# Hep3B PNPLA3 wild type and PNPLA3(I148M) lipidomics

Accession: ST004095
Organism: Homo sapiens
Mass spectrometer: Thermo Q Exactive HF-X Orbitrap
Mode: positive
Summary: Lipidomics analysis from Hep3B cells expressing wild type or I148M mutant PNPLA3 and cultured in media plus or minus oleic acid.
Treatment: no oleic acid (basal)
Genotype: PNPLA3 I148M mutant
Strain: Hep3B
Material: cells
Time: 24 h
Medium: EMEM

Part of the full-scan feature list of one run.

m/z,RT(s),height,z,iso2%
712.587,850,1.8e6,1,21
717.542,850,1.6e6,-,-
733.516,850,6.6e5,1,-
732.589,850,6.5e5,1,-
814.532,850,6.0e5,1,-
910.636,850,5.6e5,1,-
1370.889,850,5.1e5,1,-
290.269,850,4.9e5,-,-
743.559,850,4.7e5,-,-
629.550,851,3.1e6,1,-
1353.862,851,1.2e6,1,32
1540.131,851,5.6e5,1,68
888.646,852,1.3e6,1,-
1120.771,852,1.1e6,1,23
866.202,852,6.7e5,1,105
384.326,852,5.6e5,-,-
614.548,854,2.3e6,1,-
681.484,854,1.4e6,-,-
849.618,854,5.7e5,-,-
338.341,854,5.0e5,-,-
574.556,855,2.1e6,1,-
636.603,855,6.4e5,-,-
592.566,856,2.1e6,1,9
665.512,857,2.5e6,1,-
660.556,857,2.0e6,1,-
1202.100,857,4.8e5,-,-
641.511,858,5.5e6,1,10
796.621,858,4.7e6,1,-
890.663,858,2.9e6,1,20
807.635,858,1.6e6,1,-
782.621,858,1.6e6,-,-
848.613,858,1.2e6,-,-
313.274,858,9.8e5,-,-
636.556,859,4.3e6,1,10
1198.090,859,3.8e6,1,32
626.514,859,3.6e6,1,-
299.258,859,2.1e6,1,-
570.547,859,2.1e6,1,-
346.333,859,2.0e6,1,-
657.486,859,1.9e6,1,-
1229.062,859,1.0e6,1,-
577.480,859,8.7e5,-,-
619.529,859,7.4e5,-,-
1165.031,859,7.2e5,1,-
609.533,859,6.3e5,-,-
1429.120,859,5.0e5,-,-
601.518,859,4.8e5,-,-
605.584,859,5.8e6,1,10
820.584,859,5.1e6,1,-
662.572,859,3.5e6,1,17
667.527,859,2.6e6,1,-
844.580,859,1.7e6,1,-
681.582,859,1.2e6,1,-
852.647,859,9.6e5,-,-
683.500,859,9.0e5,1,-
363.289,859,7.2e5,-,-
619.470,859,5.5e5,-,-
781.620,860,3.9e6,-,-
1398.148,860,1.7e6,1,44
1372.133,860,1.1e6,1,-
938.676,860,1.0e6,1,-
738.623,860,7.4e5,-,-
645.545,860,7.1e5,-,-
1192.049,860,6.2e5,-,-
1585.199,860,5.9e5,-,-
230.124,860,4.8e5,-,-
208.039,860,4.7e5,-,-
862.631,861,3.4e6,1,-
756.636,861,1.9e6,1,-
603.496,861,1.2e6,1,-
778.616,861,9.8e5,-,-
579.535,861,9.1e5,-,-
768.794,861,8.7e5,-,-
756.481,861,8.0e5,-,-
339.289,861,6.9e5,-,-
1424.164,861,6.7e5,-,-
886.628,862,1.1e6,1,-
1610.207,862,9.2e5,1,-
946.572,862,6.8e5,-,-
742.536,862,6.7e5,-,-
821.472,862,5.9e5,-,-
800.555,863,1.7e6,1,-
806.638,863,1.1e6,-,-
858.669,863,9.1e5,-,-
659.514,863,6.7e5,-,-
879.588,863,6.1e5,-,-
1525.196,863,5.8e5,-,-
1586.206,863,5.8e5,-,-
629.507,863,5.3e5,-,-
833.651,864,4.2e6,1,-
631.565,864,2.6e6,1,-
794.568,864,1.6e6,1,-
1391.104,864,1.2e6,1,-
1552.217,864,9.9e5,-,-
784.621,864,6.2e5,-,-
854.587,864,5.0e5,-,-
814.543,865,1.1e6,-,-
1094.755,865,8.0e5,-,-
788.211,865,7.7e5,-,-
599.544,865,4.9e5,-,-
